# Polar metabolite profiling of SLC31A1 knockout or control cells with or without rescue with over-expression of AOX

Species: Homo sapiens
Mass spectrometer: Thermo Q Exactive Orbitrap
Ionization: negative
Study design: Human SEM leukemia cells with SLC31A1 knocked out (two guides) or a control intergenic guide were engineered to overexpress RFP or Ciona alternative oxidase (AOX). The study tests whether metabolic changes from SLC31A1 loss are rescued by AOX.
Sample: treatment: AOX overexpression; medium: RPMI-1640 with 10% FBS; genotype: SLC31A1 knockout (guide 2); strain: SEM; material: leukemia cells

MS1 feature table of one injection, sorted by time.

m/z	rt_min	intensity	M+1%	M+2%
227.202	17.89	1.3e5	-	-
122.931	17.89	1.3e5	-	-
285.990	17.89	1.2e5	-	-
694.804	17.89	1.1e5	-	-
73.727	17.89	1.1e5	-	-
684.113	17.89	1.0e5	-	-
83.726	17.89	1.0e5	-	-
87.974	17.89	9.8e4	-	-
469.853	17.89	8.7e4	-	-
686.782	17.91	3.0e5	-	-
454.853	17.91	1.1e5	-	-
587.853	17.91	9.3e4	-	-
334.948	17.91	9.2e4	-	-
877.714	17.92	1.3e6	18	-
897.710	17.92	1.2e6	13	-
802.743	17.92	9.2e5	-	-
480.853	17.92	8.9e5	-	-
171.961	17.92	8.4e5	-	-
950.694	17.92	7.3e5	-	-
789.409	17.92	6.5e5	-	-
683.444	17.92	6.0e5	-	-
860.054	17.92	5.6e5	-	-
228.944	17.92	5.6e5	-	-
633.298	17.92	5.0e5	66	-
767.419	17.92	4.6e5	-	-
190.944	17.92	4.4e5	-	-
653.799	17.92	4.1e5	-	-
237.932	17.92	4.1e5	-	-
825.231	17.92	4.1e5	-	-
180.926	17.92	3.9e5	-	-
845.231	17.92	3.7e5	-	-
243.979	17.92	3.7e5	-	-
185.976	17.92	3.3e5	-	-
812.749	17.92	2.4e5	-	-
228.839	17.92	2.0e5	-	-
832.745	17.92	1.9e5	-	-
840.764	17.92	1.7e5	-	-
667.286	17.92	1.6e5	-	-
645.293	17.92	1.5e5	-	-
895.708	17.92	1.5e5	-	-
306.922	17.92	1.4e5	-	-
768.087	17.92	1.4e5	-	-
73.977	17.92	1.0e5	-	-
137.036	17.92	9.7e4	-	-
394.853	17.92	9.4e4	-	-
564.793	17.92	8.8e4	-	-
254.930	17.92	7.9e4	-	-
613.302	17.94	6.7e5	-	-
449.862	17.94	2.0e5	-	-
698.278	17.94	1.7e5	-	-
401.370	17.94	1.4e6	9	-
844.729	17.94	1.4e6	-	-
453.851	17.94	1.2e6	-	-
230.936	17.94	1.0e6	-	-
526.829	17.94	9.5e5	-	-
838.064	17.94	8.4e5	-	-
484.851	17.94	6.8e5	-	-
864.725	17.94	6.8e5	-	-
147.963	17.94	6.7e5	-	-
754.088	17.94	6.2e5	-	-
560.318	17.94	6.0e5	-	-
654.791	17.94	5.4e5	-	-
931.698	17.94	5.4e5	-	-
402.884	17.94	5.2e5	-	-
686.281	17.94	4.8e5	-	-
970.690	17.94	4.4e5	-	-
91.639	17.94	3.9e5	-	-
388.888	17.94	3.1e5	-	-
156.955	17.94	3.0e5	-	-
726.780	17.94	3.0e5	-	-
754.423	17.94	2.8e5	-	-
420.865	17.94	2.8e5	-	-
692.786	17.94	2.7e5	-	-
878.215	17.94	2.5e5	96	-
79.865	17.94	2.4e5	-	-
790.077	17.94	2.4e5	-	-
760.760	17.94	2.2e5	-	-
944.028	17.94	2.2e5	-	-
82.973	17.94	2.1e5	-	-
673.800	17.94	2.1e5	-	-
909.716	17.94	2.0e5	-	-
732.429	17.94	2.0e5	-	-
931.196	17.94	1.9e5	-	-
84.991	17.94	1.8e5	-	-
574.821	17.94	1.7e5	-	-
73.978	17.94	1.6e5	-	-
76.200	17.94	1.3e5	-	-
400.653	17.94	1.2e5	-	-
351.962	17.94	9.6e4	-	-
699.778	17.94	8.7e4	-	-
271.962	17.94	8.3e4	-	-
368.384	17.96	1.3e6	-	-
354.893	17.96	8.2e4	-	-
96.988	17.96	1.5e6	-	-
272.922	17.96	1.3e6	-	-
227.948	17.96	1.2e6	11	-
140.978	17.96	1.2e6	-	-
206.950	17.96	1.1e6	-	-
82.975	17.96	9.0e5	-	-
343.897	17.96	5.5e5	-	-
375.923	17.96	5.4e5	-	-
759.766	17.96	3.6e5	-	-
134.973	17.96	3.3e5	-	-
99.006	17.96	3.3e5	-	-
706.784	17.96	2.8e5	-	-
567.832	17.96	2.5e5	-	-
211.953	17.96	2.2e5	-	-
489.853	17.96	2.0e5	-	-
360.895	17.96	2.0e5	-	-
590.816	17.96	2.0e5	-	-
335.398	17.96	1.9e5	-	-
620.816	17.96	1.9e5	-	-
271.946	17.96	1.7e5	-	-
571.822	17.96	1.6e5	-	-
383.889	17.96	1.4e5	-	-
116.963	17.96	1.3e5	-	-
817.403	17.96	1.3e5	-	-
335.931	17.96	1.1e5	-	-
129.031	17.96	1.1e5	-	-
120.972	17.96	9.8e4	-	-
800.768	17.96	9.0e4	-	-
350.929	17.96	8.7e4	-	-
242.946	17.96	8.1e4	-	-
400.814	17.98	2.1e5	-	-
334.855	17.98	1.8e5	-	-
294.870	17.98	1.7e5	-	-
294.939	17.98	1.4e5	-	-
555.826	17.98	1.3e5	-	-
646.791	17.98	1.1e5	-	-
268.895	17.98	8.1e4	-	-
334.736	17.98	7.2e4	-	-
163.994	17.99	6.8e5	-	-
162.970	17.99	2.1e5	-	-
182.989	17.99	1.9e5	-	-
628.831	17.99	1.9e5	-	-
114.020	17.99	1.1e5	-	-
176.976	17.99	9.0e4	-	-
228.913	18.01	1.5e5	-	-
400.911	18.01	1.4e5	-	-
334.929	18.01	1.2e5	-	-
294.932	18.01	9.0e4	-	-
579.812	18.01	1.5e6	11	-
256.927	18.01	1.1e6	-	-
162.967	18.01	5.6e5	-	-
244.963	18.01	4.6e5	-	-
123.971	18.01	4.1e5	-	-
352.863	18.01	3.4e5	-	-
124.972	18.01	3.0e5	-	-
792.747	18.01	2.7e5	-	-
838.398	18.01	2.1e5	-	-
225.969	18.01	2.0e5	-	-
182.005	18.01	1.6e5	-	-
648.120	18.01	1.5e5	-	-
363.887	18.01	1.5e5	-	-
257.922	18.01	1.3e5	-	-
527.331	18.01	1.2e5	-	-
248.895	18.01	1.2e5	-	-
601.806	18.01	1.1e5	-	-
655.292	18.01	1.1e5	-	-
288.888	18.01	1.1e5	-	-
420.864	18.01	9.1e4	-	-
335.060	18.01	9.1e4	-	-
478.858	18.01	8.8e4	-	-
454.352	18.03	1.3e5	-	-
162.905	18.04	2.4e5	-	-
315.402	18.04	2.3e5	-	-
932.700	18.04	1.5e5	-	-
483.875	18.04	1.5e5	-	-
98.025	18.04	1.4e5	-	-
138.015	18.04	9.8e4	-	-
246.982	18.04	7.3e4	-	-
228.896	18.04	7.0e4	-	-
228.962	18.04	6.9e4	-	-
87.045	18.04	6.9e4	-	-
188.931	18.06	2.1e5	-	-
697.110	18.06	1.1e5	-	-
96.009	18.06	1.0e5	-	-
199.955	18.06	1.0e5	-	-
103.028	18.06	9.4e4	-	-
189.009	18.06	8.7e4	-	-
369.386	18.06	7.8e4	-	-
112.988	18.09	1.2e5	-	-
96.970	18.09	1.1e5	-	-
392.938	18.09	8.8e4	-	-
182.923	18.09	8.5e4	-	-
600.817	18.09	7.9e4	-	-
270.962	18.11	1.7e5	-	-
760.761	18.11	1.5e5	-	-
266.929	18.11	1.4e5	-	-
146.987	18.11	1.1e5	-	-
454.853	18.11	8.1e4	-	-
111.020	18.14	8.9e4	-	-
100.002	18.14	7.7e4	-	-
98.025	18.16	1.4e5	-	-
767.755	18.16	1.1e5	-	-
102.990	18.16	9.3e4	-	-
845.730	18.16	7.8e4	-	-
726.752	18.19	2.3e5	-	-
122.963	18.19	1.5e5	-	-
852.716	18.19	1.4e5	-	-
